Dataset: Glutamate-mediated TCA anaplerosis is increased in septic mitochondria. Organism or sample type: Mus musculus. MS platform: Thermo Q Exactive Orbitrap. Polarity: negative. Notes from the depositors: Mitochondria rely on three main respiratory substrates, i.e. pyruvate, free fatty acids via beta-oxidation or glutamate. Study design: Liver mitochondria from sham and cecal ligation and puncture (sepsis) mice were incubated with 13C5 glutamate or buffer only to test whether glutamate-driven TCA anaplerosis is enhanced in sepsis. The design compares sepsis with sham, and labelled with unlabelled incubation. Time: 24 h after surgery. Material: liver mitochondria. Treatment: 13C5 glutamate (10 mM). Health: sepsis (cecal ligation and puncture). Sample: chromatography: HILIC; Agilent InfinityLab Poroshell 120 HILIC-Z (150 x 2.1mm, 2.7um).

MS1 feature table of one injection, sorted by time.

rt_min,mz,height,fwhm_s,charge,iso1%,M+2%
3.87,207.986,4.2e5,6,1,16,-
3.87,208.050,3.3e5,4,-,-,-
3.87,208.043,2.3e5,9,-,-,-
3.88,156.013,8.2e5,11,-,-,-
3.88,134.048,5.4e5,13,-,-,-
3.91,93.973,4.9e5,12,-,-,-
3.91,208.048,4.3e5,3,-,-,-
3.91,417.133,3.2e5,9,-,-,-
3.92,441.117,4.0e5,37,-,-,-
3.95,141.018,9.4e5,2,-,-,-
3.95,208.078,6.4e5,9,-,-,-
3.95,121.030,6.2e5,11,-,-,-
3.95,101.025,5.7e5,5,-,-,-
3.95,208.040,3.2e5,13,-,-,-
3.95,212.065,2.9e5,28,-,-,-
3.95,548.287,2.5e5,28,-,-,-
3.96,87.045,9.2e5,141,-,-,-
3.96,206.050,6.0e5,2,-,-,-
3.96,208.085,3.1e5,9,-,-,-
3.96,208.110,2.4e5,9,-,-,-
3.97,127.015,5.0e5,3,-,-,-
3.97,80.965,2.2e5,15,-,-,-
3.98,207.659,2.1e5,12,2,32,-
3.99,440.124,6.4e5,37,-,-,-
3.99,93.973,4.9e5,6,-,-,-
3.99,81.953,4.3e5,6,-,-,-
4.00,419.134,3.5e6,30,1,18,3
4.00,546.291,2.5e6,31,-,-,-
4.00,148.041,7.8e5,9,-,-,-
4.00,222.045,4.9e5,5,1,15,-
4.01,211.065,2.6e6,6,-,-,-
4.01,209.072,9.2e5,6,1,10,53
4.01,206.050,7.0e5,12,-,-,-
4.01,209.066,2.8e6,9,-,-,-
4.02,547.294,6.0e5,30,-,-,-
4.03,211.065,2.4e6,5,-,-,-
4.03,208.073,2.0e6,9,1,8,-
4.04,222.045,5.1e5,10,-,-,-
4.04,93.973,4.4e5,2,-,-,-
4.05,156.013,6.4e5,2,1,9,-
4.05,81.953,3.3e5,5,-,-,-
4.06,156.103,9.5e5,14,-,-,-
4.06,417.124,3.4e5,18,-,-,-
4.07,140.108,7.3e5,16,-,-,-
4.07,93.973,4.3e5,9,-,-,-
4.09,417.127,2.4e5,6,-,-,-
4.10,75.009,8.7e5,30,-,-,-
4.10,140.108,7.9e5,2,-,-,-
4.10,89.025,4.7e5,25,-,-,-
4.10,208.054,4.2e5,3,-,-,-
4.11,156.103,9.6e5,3,-,-,-
4.11,101.025,7.3e5,8,-,-,-
4.11,114.056,6.0e5,17,-,-,-
4.12,148.041,8.7e5,3,-,-,-
4.12,79.957,8.1e5,2,-,-,-
4.13,156.013,7.8e5,7,1,8,-
4.15,290.069,2.5e6,25,-,-,-
4.16,217.120,1.5e6,6,-,-,-
4.16,102.976,1.3e6,6,-,-,-
4.16,94.030,7.5e5,3,-,-,-
4.16,122.025,6.5e5,3,-,-,-
4.16,79.958,6.1e5,5,-,-,-
4.18,670.174,3.1e5,12,1,30,-
4.18,618.348,3.1e5,14,1,30,-
4.19,267.074,1.8e6,5,-,-,-
4.19,114.056,6.5e5,5,-,-,-
4.19,103.040,6.1e5,9,-,-,-
4.21,476.148,6.6e5,18,1,20,-
4.21,510.205,2.4e5,9,1,38,-
4.22,426.193,9.8e5,11,1,19,-
4.23,467.220,5.5e5,11,1,22,7
4.24,276.053,6.8e5,11,1,12,-
4.25,290.069,2.9e6,10,1,11,5
4.25,267.074,1.9e6,6,1,11,-
4.25,372.072,2.8e5,11,1,15,-
4.25,475.164,2.2e5,13,-,-,-
4.26,133.052,5.8e5,3,-,-,-
4.26,360.136,2.8e5,35,-,-,-
4.26,301.132,4.4e5,11,1,15,-
4.29,141.017,4.4e6,7,-,-,-
4.30,217.120,4.2e6,12,1,9,-
4.30,99.009,2.3e5,10,-,-,-
4.31,217.004,1.0e6,33,-,-,-
4.31,148.041,9.9e5,60,-,-,-
4.32,122.025,8.8e5,84,-,-,-
4.32,201.125,6.8e5,31,-,-,-
4.32,146.025,5.1e5,125,1,17,-
4.32,223.021,2.8e5,20,-,-,-
4.33,141.017,4.4e6,10,1,4,1
4.33,187.109,1.2e6,18,1,8,-
4.33,159.103,9.3e5,99,-,-,-
4.33,127.015,8.7e5,70,-,-,-
4.33,121.030,8.6e5,107,-,-,-
4.33,127.002,8.4e5,25,-,-,-
4.33,401.132,2.4e5,29,1,16,-
4.36,133.052,2.0e6,5,-,-,-
4.36,214.182,2.6e5,125,1,17,-
4.37,116.929,2.6e5,103,-,-,-
4.38,89.025,6.0e5,76,-,-,-
4.38,99.009,2.8e5,9,-,-,-
4.40,267.100,1.2e6,14,1,13,-
4.40,382.118,5.7e5,26,-,-,-
4.44,133.052,3.3e6,6,-,-,-
4.48,141.017,4.0e6,6,-,-,-
4.48,255.049,4.7e5,30,-,-,-
4.50,99.009,2.3e5,8,-,-,-
4.57,258.147,2.9e6,28,-,-,-
4.57,233.067,6.8e5,99,-,-,-
4.61,106.070,2.4e6,13,-,-,-
4.61,259.150,3.5e5,27,-,-,-
4.64,151.060,2.8e5,10,-,-,-
4.73,164.072,1.6e6,10,-,-,-
4.74,369.080,4.3e5,44,-,-,-
4.76,106.070,2.8e6,2,-,-,-
4.77,267.147,2.8e5,14,-,-,-
4.78,282.085,2.3e5,18,-,-,-
4.83,106.070,3.0e6,4,-,-,-
4.85,493.181,2.8e5,54,-,-,-
4.86,141.017,2.5e6,7,-,-,-
4.89,106.070,3.4e6,2,-,-,-
4.91,164.072,2.1e6,14,-,-,-
4.94,521.150,2.3e5,42,-,-,-
4.95,249.092,1.8e6,11,1,9,4
4.95,156.103,1.4e6,82,-,-,-
4.95,347.098,1.4e6,92,-,-,-
4.95,156.013,9.1e5,131,-,-,-
4.95,308.126,6.4e5,10,1,14,-
4.98,208.066,3.6e6,4,-,-,-
5.01,164.072,2.1e6,15,-,-,-
5.01,219.082,7.9e5,22,-,-,-
5.02,141.017,2.4e6,22,-,-,-
5.03,262.088,3.9e5,20,1,10,-
5.05,267.100,6.7e5,18,1,14,-
5.09,237.089,7.0e5,15,1,10,-
5.14,281.115,1.5e6,18,1,12,-
5.14,251.105,7.6e5,18,-,-,-
5.14,274.142,2.2e5,18,1,17,-
5.15,141.104,2.9e5,17,-,-,-
5.15,294.111,2.5e5,17,1,14,-
5.17,405.189,4.8e5,18,-,-,-
5.21,249.092,1.0e6,12,-,-,-
5.22,148.041,8.8e5,29,-,-,-
5.23,140.108,1.3e6,79,-,-,-
5.24,143.119,4.9e5,18,-,-,-
5.26,375.178,2.3e5,16,-,-,-
5.28,102.976,3.2e5,29,-,-,-
5.29,213.125,2.7e5,49,-,-,-
5.31,106.070,5.1e6,16,-,-,-
5.31,217.120,3.7e6,7,-,-,-
5.31,164.072,1.9e6,11,-,-,-
5.31,283.129,2.4e5,16,-,-,-
5.35,169.099,3.8e5,18,-,-,-
5.35,157.135,3.8e5,13,1,11,-
5.35,181.010,2.6e5,43,-,-,-
5.36,106.070,5.4e6,2,-,-,-
5.37,300.194,2.9e5,11,1,18,-
5.38,258.147,3.1e6,14,1,12,-
5.42,217.120,3.7e6,6,1,10,-
5.42,208.066,1.6e6,4,-,-,-
5.43,101.025,7.6e5,74,-,-,-
5.43,127.015,7.3e5,12,-,-,-
5.44,164.072,1.9e6,2,-,-,-
5.50,151.060,7.2e5,5,-,-,-
5.51,89.025,5.6e5,4,-,-,-
5.52,87.045,1.1e6,83,-,-,-
5.52,127.015,7.2e5,4,-,-,-
5.52,101.025,6.5e5,5,-,-,-
5.54,203.068,6.1e5,8,-,-,-
5.55,140.108,1.2e6,2,-,-,-
5.55,156.103,1.2e6,2,-,-,-
5.58,208.066,1.4e6,4,-,-,-
5.58,156.103,1.3e6,3,-,-,-
5.58,87.045,1.1e6,20,-,-,-
5.58,153.067,9.6e5,30,-,-,-
5.58,127.015,7.5e5,4,-,-,-
5.58,132.049,7.4e5,30,-,-,-
5.59,208.085,2.2e6,3,-,-,-
5.61,147.046,6.3e5,4,1,11,-
5.61,246.076,2.8e5,4,-,-,-
5.63,208.066,1.4e6,5,-,-,-
5.63,156.103,1.2e6,4,-,-,-
5.64,75.009,9.8e5,105,-,-,-
5.64,101.025,7.0e5,22,-,-,-
5.64,148.041,6.6e5,13,-,-,-
5.65,203.068,2.4e6,6,1,9,2
5.66,122.025,7.3e5,4,-,-,-
5.66,127.015,7.3e5,5,-,-,-
5.71,140.109,1.3e6,5,-,-,-
5.71,89.025,5.6e5,12,-,-,-
5.72,173.045,2.4e6,100,-,-,-
5.72,208.066,1.4e6,16,-,-,-
5.72,156.103,1.2e6,8,-,-,-
5.73,244.131,2.2e6,11,1,11,2
5.73,189.052,8.0e5,7,1,6,-
5.73,499.168,2.8e5,36,-,-,-
5.75,132.031,4.3e5,39,-,-,-
5.80,217.084,1.6e6,2,-,-,-
5.80,122.025,7.3e5,7,-,-,-
5.80,187.109,4.3e5,11,1,10,-
5.81,231.136,2.8e6,11,1,10,1
5.81,140.108,1.5e6,13,-,-,-
5.83,215.141,3.0e6,15,1,11,-
5.84,132.049,7.5e5,9,-,-,-
5.84,122.025,7.3e5,5,-,-,-
5.84,89.025,5.0e5,6,-,-,-
5.88,222.101,1.8e6,8,1,3,-
5.88,156.103,1.2e6,5,-,-,-
5.88,173.094,3.0e5,9,-,-,-
5.89,159.078,4.3e5,8,1,8,-
5.90,121.030,7.2e5,3,-,-,-
5.90,391.136,2.9e5,9,1,11,-
5.94,153.067,1.1e6,15,-,-,-
5.94,75.009,9.0e5,4,-,-,-
5.95,132.049,9.7e5,6,-,-,-
5.95,127.015,6.8e5,21,1,5,-
5.95,148.041,6.3e5,9,-,-,-
5.96,87.045,1.0e6,10,-,-,-
5.96,94.030,9.1e5,111,1,6,-
5.96,122.025,7.2e5,18,-,-,-
5.96,146.046,6.5e5,39,-,-,-
5.97,140.108,1.3e6,2,-,-,-
5.97,121.030,7.1e5,3,-,-,-
5.97,101.025,6.5e5,5,1,6,-
5.99,156.103,1.3e6,18,-,-,-
6.00,146.046,7.9e5,2,-,-,-
6.01,132.049,1.5e6,3,-,-,-
6.02,152.060,8.7e5,8,-,-,-
6.02,121.030,7.3e5,14,-,-,-
6.02,233.079,4.7e5,3,-,-,-
6.05,152.060,1.7e6,2,-,-,-
6.07,233.079,2.2e6,9,1,9,-
6.07,87.045,1.1e6,3,-,-,-
6.07,238.096,1.1e6,6,-,-,-
6.07,157.091,7.7e5,7,-,-,-
6.09,219.063,1.9e6,9,-,-,-
6.09,101.025,8.3e5,17,-,-,-
6.10,107.067,5.0e5,7,-,-,-
6.10,682.806,3.2e5,6,1,26,-
6.10,606.271,2.3e5,7,-,-,-
6.11,759.342,2.3e6,4,1,8,-
6.11,911.408,2.1e6,5,1,7,-
6.11,835.375,1.4e6,5,1,12,-
6.11,607.274,1.3e6,6,-,-,-
6.11,152.067,1.0e6,9,-,-,-
6.11,683.308,9.2e5,6,-,-,-
6.11,834.873,6.7e5,5,1,42,-
6.11,758.840,6.3e5,5,1,33,-
6.11,455.204,3.8e5,6,-,-,-
6.11,910.404,3.1e5,4,2,156,-
6.12,132.049,5.1e6,9,-,-,-
6.12,146.046,4.0e6,9,1,6,2
6.12,152.060,2.8e6,5,1,4,-
6.12,105.066,2.3e6,6,-,-,-
6.12,302.130,1.1e6,7,-,-,-
6.12,102.056,6.2e5,6,-,-,-
6.12,134.049,6.0e5,8,-,-,-
6.12,89.043,4.9e5,6,-,-,-
6.12,758.338,3.4e5,3,-,-,-
6.12,986.939,3.3e5,4,2,174,-
6.12,88.059,2.9e5,8,-,-,-
6.12,104.054,2.7e5,7,-,-,-
6.12,150.524,2.2e5,8,-,-,-
6.13,105.038,1.4e6,11,1,5,-
6.13,134.036,1.4e6,9,-,-,-
6.13,128.036,8.9e5,13,1,10,-
6.13,149.056,7.2e5,9,-,-,-
6.16,106.072,5.7e5,7,-,-,-
6.17,151.067,2.9e6,3,-,-,-
6.17,167.058,2.3e5,11,-,-,-
6.18,274.105,1.5e6,10,1,11,-
6.19,75.009,1.0e6,15,-,-,-
6.20,246.074,4.8e5,11,1,12,-
6.20,151.014,2.4e5,5,-,-,-
6.21,94.030,7.6e5,13,-,-,-
6.23,132.031,4.0e5,5,-,-,-
6.25,140.108,1.5e6,8,-,-,-
6.26,156.103,1.2e6,3,-,-,-
6.29,278.116,5.1e5,15,1,13,-
6.29,260.090,5.3e6,12,1,10,1
6.31,208.066,8.7e5,5,-,-,-
6.32,132.031,2.9e6,4,-,-,-
6.32,499.168,3.3e5,11,-,-,-
6.32,119.035,2.7e5,6,-,-,-
6.32,341.089,2.2e5,22,-,-,-
6.33,203.068,9.8e5,9,1,8,-
6.33,185.057,9.1e5,9,1,8,-
6.33,215.141,9.0e5,16,-,-,-
6.33,160.117,6.2e5,19,-,-,-
6.33,324.112,6.0e5,19,-,-,-
6.33,102.038,5.0e5,40,-,-,-
6.33,434.143,3.9e5,10,1,9,-
6.33,341.081,3.8e5,75,-,-,-
6.33,205.110,2.6e5,27,-,-,-
6.33,141.067,2.4e5,8,-,-,-
6.34,102.976,3.1e5,14,-,-,-
6.35,225.050,2.2e5,11,-,-,-
6.36,347.098,2.0e6,14,-,-,-
6.36,255.061,3.1e5,11,-,-,-
6.36,521.150,2.7e5,12,-,-,-
6.38,229.084,6.6e5,8,1,9,-
6.38,151.067,4.7e5,19,-,-,-
6.39,141.017,3.7e6,5,-,-,-
6.39,121.033,3.5e5,30,-,-,-
6.39,119.035,3.3e5,6,-,-,-
6.39,99.009,2.7e5,18,-,-,-
6.41,167.022,1.3e6,11,1,5,-
6.41,369.080,5.6e5,14,-,-,-
6.44,243.100,7.6e5,8,1,10,-
6.44,233.054,3.2e5,77,-,-,-
6.45,212.076,4.9e6,38,-,-,-
6.45,277.093,2.3e5,64,-,-,-
6.46,407.131,2.1e5,18,-,-,-
6.47,233.067,1.5e6,76,-,-,-
6.47,208.066,1.3e6,145,-,-,-
6.47,249.032,4.3e5,69,-,-,-
6.47,119.035,2.7e5,4,-,-,-
6.47,219.051,2.2e5,30,-,-,-
6.48,141.017,5.0e6,6,-,-,-
6.48,306.083,1.8e6,19,-,-,-
6.49,328.065,4.6e5,17,-,-,-
6.51,99.009,2.7e5,6,-,-,-
6.52,88.041,6.2e5,19,-,-,-
6.52,114.020,3.0e5,156,-,-,-
6.53,156.103,1.6e6,153,1,9,-
6.53,136.044,7.1e5,18,-,-,-
6.53,287.051,4.3e5,12,1,10,-
6.53,214.034,3.5e5,19,-,-,-
6.57,269.077,3.6e5,12,1,12,-
6.58,274.106,2.2e6,10,1,12,-
6.58,296.088,3.4e5,11,1,11,-
6.58,251.108,2.4e5,9,-,-,-
6.59,274.094,2.9e5,11,-,-,-
6.59,421.147,2.2e5,9,-,-,-
6.65,211.034,5.6e5,17,-,-,-
6.65,189.052,2.6e5,14,-,-,-
6.66,171.042,6.0e5,14,1,7,-
6.66,236.016,4.5e5,21,-,-,-
6.74,272.163,1.0e6,20,-,-,-
6.75,127.015,1.4e6,46,-,-,-
6.75,132.067,2.1e5,135,-,-,-
6.77,217.084,4.7e6,10,1,9,1
6.77,199.073,6.6e5,9,1,10,-
6.77,201.052,5.4e5,14,-,-,-
6.77,231.136,4.9e5,106,-,-,-
6.77,268.056,2.3e5,16,-,-,-
6.78,239.066,1.5e6,10,1,9,-
6.78,219.063,4.3e5,14,-,-,-
6.78,246.074,3.3e5,15,1,14,28
6.78,228.064,3.0e5,15,-,-,-
6.79,241.045,5.4e5,14,1,10,-
6.85,252.108,1.3e6,14,1,5,-
6.87,255.049,1.4e6,98,-,-,-
6.87,333.108,6.8e5,12,1,17,-
6.91,127.002,1.3e6,34,-,-,-
6.93,322.188,5.1e5,139,-,-,-
6.94,283.077,2.3e5,12,1,13,-
6.99,333.060,6.8e5,30,1,10,-
6.99,361.139,4.0e5,16,-,-,-
7.01,279.136,4.8e6,16,1,15,1
7.02,119.035,4.3e5,45,-,-,-
7.03,293.152,2.6e5,15,-,-,-
7.04,269.077,1.1e6,11,1,11,-
7.05,247.095,4.5e6,11,1,9,1
7.05,242.079,5.4e5,17,1,12,-
7.06,260.090,7.6e5,16,1,10,-
7.08,282.072,4.2e5,15,-,-,-
7.09,212.076,3.9e6,44,-,-,-
7.09,337.052,2.2e5,102,-,-,-
7.11,374.135,3.5e5,13,1,19,-
7.11,280.178,2.7e5,119,-,-,-
7.12,140.109,1.9e6,157,-,-,-
7.12,262.167,5.5e5,144,-,-,-
7.15,221.094,3.4e6,12,1,11,-
7.15,329.116,6.6e5,15,1,12,-
7.16,303.097,3.1e5,11,-,-,-
7.20,249.109,4.3e5,15,-,-,-
7.25,134.048,4.0e6,29,-,-,-
7.25,154.013,9.0e5,50,-,-,-
7.25,98.061,2.5e5,159,-,-,-
7.28,203.068,5.5e5,26,1,9,-
7.29,316.189,2.9e5,19,1,21,-
7.30,185.057,7.5e5,26,1,8,-
7.30,113.036,2.2e5,34,-,-,-
7.31,225.050,9.3e5,17,-,-,-
7.36,330.168,4.0e5,10,1,18,-
7.36,241.013,2.9e5,32,-,-,-
7.37,127.002,1.6e6,88,-,-,-
7.37,286.178,3.9e5,18,-,-,-
7.38,372.190,4.5e5,8,1,19,-
7.38,314.210,2.4e5,17,1,15,-
7.40,119.035,4.0e5,13,-,-,-
7.40,245.097,2.8e5,62,-,-,-
7.42,313.146,3.0e5,9,-,-,-
7.45,202.988,2.8e5,88,-,-,-
7.46,193.036,6.5e5,36,-,-,-
7.49,315.101,3.0e5,13,1,14,-
7.50,233.097,2.3e6,13,1,9,5
7.50,155.119,7.5e5,13,-,-,-
7.53,103.040,2.6e6,60,-,-,-
7.54,304.116,2.4e5,8,-,-,-
